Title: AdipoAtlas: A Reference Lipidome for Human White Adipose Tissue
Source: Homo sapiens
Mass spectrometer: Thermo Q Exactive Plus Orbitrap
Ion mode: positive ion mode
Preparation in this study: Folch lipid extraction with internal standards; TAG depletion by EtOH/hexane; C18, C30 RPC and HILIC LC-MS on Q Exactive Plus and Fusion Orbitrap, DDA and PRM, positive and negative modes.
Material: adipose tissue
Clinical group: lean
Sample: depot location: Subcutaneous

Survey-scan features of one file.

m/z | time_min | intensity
118.087 | 11.10 | 2.6e6
103.132 | 11.10 | 1.1e7
158.027 | 11.15 | 2.4e7
141.001 | 11.15 | 7.2e6
100.076 | 11.17 | 4.4e6
118.087 | 11.17 | 2.8e6
215.089 | 11.17 | 2.1e6
199.189 | 11.19 | 1.8e6
103.132 | 11.26 | 1.1e7
100.076 | 11.29 | 3.9e6
216.085 | 11.31 | 1.2e7
141.000 | 11.31 | 7.0e6
149.023 | 11.31 | 2.5e6
214.085 | 11.31 | 2.2e6
100.076 | 11.38 | 3.9e6
103.956 | 11.40 | 2.2e6
149.023 | 11.42 | 2.4e6
214.084 | 11.42 | 2.1e6
125.986 | 11.42 | 1.7e6
103.132 | 11.46 | 1.2e7
216.085 | 11.47 | 1.3e7
158.027 | 11.48 | 2.3e7
141.000 | 11.48 | 7.1e6
214.085 | 11.48 | 1.9e6
149.023 | 11.49 | 2.4e6
103.956 | 11.56 | 2.8e6
141.000 | 11.57 | 6.9e6
125.986 | 11.61 | 1.8e6
149.023 | 11.63 | 2.6e6
141.000 | 11.64 | 7.0e6
226.952 | 11.66 | 3.1e6
214.084 | 11.66 | 2.2e6
199.189 | 11.68 | 2.0e6
103.956 | 11.68 | 2.7e6
144.982 | 11.73 | 1.0e7
100.076 | 11.74 | 4.0e6
118.087 | 11.75 | 2.5e6
214.084 | 11.76 | 1.9e6
158.027 | 11.77 | 2.3e7
141.000 | 11.77 | 7.5e6
118.087 | 11.79 | 2.6e6
103.956 | 11.80 | 2.7e6
144.982 | 11.81 | 1.1e7
159.011 | 11.81 | 2.0e6
118.065 | 11.81 | 1.6e6
125.986 | 11.82 | 1.7e6
216.085 | 11.85 | 1.3e7
103.132 | 11.86 | 1.3e7
103.132 | 11.88 | 1.2e7
177.055 | 11.89 | 1.6e6
149.023 | 11.91 | 2.6e6
103.956 | 11.92 | 2.6e6
214.084 | 11.92 | 2.1e6
149.023 | 11.95 | 2.5e6
125.986 | 11.95 | 1.8e6
159.030 | 11.97 | 1.6e6
149.023 | 11.98 | 2.4e6
144.982 | 12.00 | 1.1e7
103.956 | 12.00 | 2.8e6
118.087 | 12.00 | 2.5e6
199.189 | 12.01 | 1.7e6
214.084 | 12.02 | 2.2e6
158.027 | 12.03 | 2.3e7
144.982 | 12.03 | 9.4e6
682.598 | 12.04 | 4.6e6
703.527 | 12.04 | 3.5e6
125.986 | 12.04 | 1.7e6
687.553 | 12.05 | 3.5e6
103.132 | 12.06 | 1.2e7
149.023 | 12.06 | 2.4e6
103.956 | 12.09 | 2.5e6
158.027 | 12.13 | 2.3e7
141.000 | 12.13 | 6.8e6
216.085 | 12.13 | 1.2e7
214.085 | 12.13 | 1.9e6
125.986 | 12.15 | 1.8e6
103.132 | 12.16 | 1.1e7
216.085 | 12.17 | 1.2e7
103.956 | 12.18 | 2.6e6
214.084 | 12.22 | 2.0e6
149.023 | 12.24 | 2.5e6
158.027 | 12.25 | 2.2e7
141.000 | 12.25 | 6.9e6
100.076 | 12.25 | 4.3e6
216.085 | 12.32 | 1.3e7
149.023 | 12.34 | 2.6e6
141.000 | 12.37 | 7.1e6
214.085 | 12.37 | 2.0e6
158.027 | 12.40 | 2.2e7
144.982 | 12.40 | 1.1e7
103.956 | 12.40 | 2.8e6
214.084 | 12.40 | 2.1e6
145.017 | 12.42 | 1.7e6
226.952 | 12.44 | 3.1e6
118.087 | 12.48 | 2.6e6
177.055 | 12.48 | 1.7e6
149.023 | 12.50 | 2.5e6
103.956 | 12.51 | 2.8e6
100.076 | 12.52 | 3.9e6
149.023 | 12.52 | 2.6e6
125.986 | 12.54 | 1.9e6
141.000 | 12.57 | 7.3e6
158.027 | 12.58 | 2.4e7
146.980 | 12.61 | 5.4e6
141.000 | 12.62 | 6.8e6
149.023 | 12.63 | 2.4e6
199.189 | 12.63 | 2.0e6
103.132 | 12.64 | 1.2e7
125.986 | 12.64 | 1.8e6
214.084 | 12.65 | 2.2e6
103.132 | 12.69 | 1.2e7
158.027 | 12.70 | 2.3e7
149.023 | 12.74 | 2.6e6
212.074 | 12.74 | 2.0e6
103.956 | 12.78 | 2.7e6
214.084 | 12.80 | 2.1e6
149.023 | 12.81 | 2.4e6
125.986 | 12.83 | 2.0e6
144.982 | 12.86 | 1.1e7
103.956 | 12.86 | 2.9e6
149.023 | 12.87 | 2.4e6
141.000 | 12.88 | 7.4e6
199.189 | 12.89 | 2.0e6
149.023 | 12.90 | 2.5e6
214.084 | 12.92 | 2.2e6
146.980 | 12.93 | 5.2e6
103.956 | 12.93 | 2.7e6
141.000 | 12.96 | 7.0e6
100.076 | 12.97 | 4.0e6
103.956 | 12.99 | 2.9e6
118.087 | 13.00 | 2.5e6
214.085 | 13.03 | 1.9e6
144.982 | 13.05 | 1.1e7
100.076 | 13.05 | 3.8e6
103.132 | 13.06 | 1.2e7
103.956 | 13.06 | 2.9e6
214.084 | 13.08 | 2.0e6
158.027 | 13.09 | 2.2e7
141.000 | 13.10 | 6.7e6
141.000 | 13.15 | 6.9e6
103.956 | 13.15 | 2.9e6
149.023 | 13.18 | 2.5e6
144.982 | 13.19 | 1.1e7
141.000 | 13.19 | 7.1e6
118.087 | 13.21 | 2.5e6
100.076 | 13.21 | 3.8e6
214.084 | 13.24 | 2.2e6
158.027 | 13.25 | 2.4e7
141.000 | 13.25 | 7.1e6
146.980 | 13.25 | 5.1e6
103.956 | 13.25 | 3.0e6
226.952 | 13.26 | 3.1e6
199.189 | 13.31 | 1.6e6
158.027 | 13.33 | 2.3e7
118.087 | 13.34 | 2.5e6
214.094 | 13.34 | 1.6e6
216.085 | 13.34 | 1.3e7
214.084 | 13.34 | 2.1e6
125.986 | 13.35 | 1.8e6
103.132 | 13.37 | 1.1e7
144.982 | 13.38 | 1.1e7
103.956 | 13.38 | 2.8e6
149.023 | 13.38 | 2.5e6
159.030 | 13.39 | 1.7e6
141.000 | 13.42 | 7.3e6
199.189 | 13.42 | 2.1e6
103.132 | 13.44 | 1.1e7
149.023 | 13.44 | 2.6e6
125.986 | 13.45 | 2.1e6
103.132 | 13.46 | 1.1e7
141.000 | 13.46 | 7.2e6
103.956 | 13.46 | 2.6e6
214.084 | 13.47 | 2.0e6
100.076 | 13.47 | 4.1e6
159.011 | 13.48 | 1.9e6
158.027 | 13.51 | 2.2e7
231.116 | 13.51 | 7.8e6
149.023 | 13.54 | 2.6e6
158.027 | 13.56 | 2.4e7
103.132 | 13.56 | 1.2e7
216.085 | 13.57 | 1.3e7
141.000 | 13.57 | 7.3e6
214.085 | 13.57 | 2.1e6
141.001 | 13.62 | 6.8e6
149.023 | 13.62 | 2.4e6
214.085 | 13.64 | 2.1e6
125.986 | 13.66 | 1.9e6
158.027 | 13.68 | 2.3e7
141.000 | 13.68 | 7.5e6
144.982 | 13.70 | 1.1e7
158.027 | 13.72 | 2.2e7
149.023 | 13.72 | 2.5e6
214.085 | 13.72 | 2.0e6
144.982 | 13.72 | 1.0e7
199.189 | 13.77 | 2.0e6
741.600 | 13.77 | 1.8e6
177.055 | 13.77 | 1.7e6
757.574 | 13.77 | 1.6e6
146.980 | 13.79 | 5.1e6
144.982 | 13.82 | 1.1e7
159.011 | 13.82 | 1.8e6
125.986 | 13.83 | 2.0e6
103.132 | 13.84 | 1.1e7
214.084 | 13.84 | 2.3e6
158.027 | 13.86 | 2.3e7
103.132 | 13.87 | 1.1e7
103.956 | 13.89 | 2.8e6
216.085 | 13.90 | 1.3e7
158.027 | 13.95 | 2.3e7
146.980 | 13.99 | 5.1e6
103.956 | 13.99 | 2.8e6
149.023 | 13.99 | 2.5e6
199.189 | 13.99 | 2.0e6
214.095 | 14.03 | 2.4e6
149.023 | 14.04 | 2.5e6
199.189 | 14.04 | 1.8e6
103.956 | 14.07 | 2.7e6
212.074 | 14.07 | 2.1e6
158.027 | 14.10 | 2.3e7
141.000 | 14.10 | 7.1e6
149.023 | 14.10 | 2.4e6
118.087 | 14.11 | 2.6e6
214.084 | 14.11 | 1.9e6
125.986 | 14.12 | 1.9e6
146.980 | 14.13 | 5.1e6
103.956 | 14.13 | 3.1e6
199.189 | 14.13 | 2.0e6
159.011 | 14.15 | 1.8e6
103.132 | 14.17 | 1.1e7
144.982 | 14.17 | 1.1e7
100.076 | 14.17 | 4.2e6
141.000 | 14.18 | 7.7e6
149.023 | 14.18 | 2.5e6
158.027 | 14.19 | 2.4e7
103.132 | 14.22 | 1.2e7
146.980 | 14.22 | 5.0e6
158.027 | 14.23 | 2.2e7
216.085 | 14.23 | 1.3e7
141.000 | 14.23 | 6.7e6
214.085 | 14.23 | 1.8e6
149.023 | 14.24 | 2.5e6
214.084 | 14.24 | 1.9e6
103.956 | 14.30 | 2.9e6
125.986 | 14.30 | 1.8e6
158.027 | 14.31 | 2.2e7
144.982 | 14.33 | 1.1e7
149.023 | 14.36 | 2.6e6
214.085 | 14.36 | 2.2e6
199.189 | 14.37 | 2.1e6
103.956 | 14.41 | 2.8e6
141.000 | 14.42 | 7.1e6
125.986 | 14.42 | 1.9e6
158.027 | 14.42 | 2.3e7
214.085 | 14.43 | 2.1e6
177.055 | 14.44 | 1.6e6
103.956 | 14.46 | 2.7e6
146.980 | 14.47 | 5.1e6
159.030 | 14.47 | 1.7e6
214.085 | 14.49 | 1.9e6
158.027 | 14.52 | 2.4e7
144.982 | 14.52 | 1.1e7
141.000 | 14.53 | 7.3e6
149.023 | 14.55 | 2.6e6
158.027 | 14.56 | 2.4e7
103.956 | 14.57 | 3.1e6
125.986 | 14.57 | 1.8e6
226.952 | 14.59 | 3.1e6
158.027 | 14.61 | 2.3e7
144.982 | 14.61 | 1.1e7
141.000 | 14.61 | 7.3e6
214.084 | 14.61 | 2.2e6
149.023 | 14.62 | 2.5e6
125.986 | 14.62 | 1.7e6
214.085 | 14.68 | 2.2e6
199.189 | 14.68 | 1.9e6
125.986 | 14.72 | 1.8e6
144.982 | 14.73 | 1.2e7
217.089 | 14.73 | 1.7e6
103.132 | 14.75 | 1.2e7
158.027 | 14.76 | 2.3e7
149.023 | 14.78 | 2.8e6
177.055 | 14.78 | 1.8e6
159.011 | 14.80 | 2.1e6
118.065 | 14.80 | 1.6e6
144.982 | 14.81 | 1.1e7
103.956 | 14.81 | 3.0e6
141.000 | 14.82 | 7.1e6
214.084 | 14.82 | 2.3e6
125.986 | 14.83 | 1.8e6
198.185 | 14.84 | 1.4e7
103.132 | 14.85 | 1.1e7
103.956 | 14.90 | 2.8e6
125.986 | 14.90 | 1.9e6
144.982 | 14.91 | 1.1e7
158.027 | 14.94 | 2.4e7
144.982 | 14.95 | 1.1e7
125.986 | 14.96 | 1.9e6
216.085 | 15.00 | 1.3e7
215.089 | 15.00 | 2.3e6
158.027 | 15.01 | 2.4e7
149.023 | 15.02 | 2.7e6
177.055 | 15.02 | 1.6e6
125.986 | 15.04 | 1.7e6
214.084 | 15.05 | 2.2e6
118.087 | 15.07 | 2.5e6
145.017 | 15.07 | 1.7e6
760.593 | 15.08 | 1.8e6
216.085 | 15.09 | 1.3e7
141.000 | 15.09 | 7.4e6
149.023 | 15.09 | 2.7e6
125.986 | 15.09 | 1.8e6
177.055 | 15.09 | 1.8e6
743.616 | 15.11 | 4.1e6
288.922 | 15.11 | 1.8e6
103.956 | 15.12 | 3.0e6
759.590 | 15.13 | 3.5e6
744.619 | 15.13 | 2.1e6
125.986 | 15.13 | 1.6e6
738.660 | 15.15 | 3.9e6
158.027 | 15.19 | 2.3e7
125.986 | 15.19 | 1.8e6
214.084 | 15.21 | 2.3e6
144.982 | 15.25 | 1.1e7
149.023 | 15.26 | 2.8e6
198.185 | 15.27 | 1.4e7
103.956 | 15.32 | 3.0e6
149.023 | 15.32 | 2.5e6
158.027 | 15.33 | 2.4e7
216.085 | 15.33 | 1.3e7
141.000 | 15.34 | 7.3e6
214.085 | 15.34 | 2.2e6
146.980 | 15.36 | 5.4e6
149.023 | 15.37 | 2.5e6
125.986 | 15.37 | 2.0e6
214.084 | 15.38 | 2.4e6
141.000 | 15.41 | 7.4e6
149.023 | 15.41 | 2.7e6
100.076 | 15.43 | 3.9e6
144.982 | 15.45 | 1.1e7
764.676 | 15.45 | 4.8e6
103.956 | 15.45 | 2.9e6
158.027 | 15.45 | 2.3e7
769.631 | 15.47 | 5.2e6
786.609 | 15.47 | 2.2e6
141.000 | 15.50 | 7.2e6
785.605 | 15.51 | 4.3e6
125.986 | 15.51 | 2.0e6
214.085 | 15.53 | 2.3e6
103.956 | 15.55 | 2.9e6
149.023 | 15.57 | 2.5e6
144.982 | 15.59 | 1.1e7
149.023 | 15.59 | 2.5e6
118.087 | 15.64 | 2.4e6
144.982 | 15.65 | 1.1e7
149.023 | 15.65 | 2.4e6
214.084 | 15.66 | 2.5e6
125.986 | 15.67 | 1.7e6
216.085 | 15.68 | 1.3e7
791.695 | 15.68 | 3.0e6
103.956 | 15.68 | 2.7e6
199.189 | 15.68 | 2.0e6
158.027 | 15.69 | 2.4e7
100.076 | 15.69 | 4.1e6
214.084 | 15.69 | 1.8e6
214.084 | 15.71 | 1.8e6
796.650 | 15.73 | 3.0e6
149.023 | 15.73 | 2.6e6
790.692 | 15.74 | 5.3e6
811.621 | 15.74 | 4.9e6
159.030 | 15.74 | 1.7e6
216.085 | 15.75 | 1.3e7
795.647 | 15.76 | 5.3e6
812.624 | 15.77 | 2.5e6
149.023 | 15.77 | 2.5e6
214.084 | 15.78 | 2.1e6
217.089 | 15.79 | 1.6e6
158.027 | 15.81 | 2.4e7
141.000 | 15.81 | 7.2e6
100.076 | 15.82 | 4.0e6
103.956 | 15.85 | 2.8e6
149.023 | 15.85 | 2.7e6
141.000 | 15.87 | 7.0e6
125.986 | 15.91 | 1.9e6
103.956 | 15.95 | 3.0e6
214.095 | 15.95 | 2.4e6
145.017 | 15.97 | 1.8e6
149.023 | 15.99 | 2.6e6
214.085 | 16.00 | 2.2e6
141.001 | 16.02 | 7.0e6
198.185 | 16.05 | 1.4e7
149.023 | 16.05 | 2.6e6
144.982 | 16.08 | 1.1e7
141.000 | 16.09 | 7.0e6
146.980 | 16.09 | 5.2e6
103.132 | 16.10 | 1.1e7
144.982 | 16.10 | 1.0e7
837.637 | 16.10 | 4.6e6
177.055 | 16.10 | 1.8e6
125.986 | 16.16 | 1.8e6
100.076 | 16.17 | 3.9e6
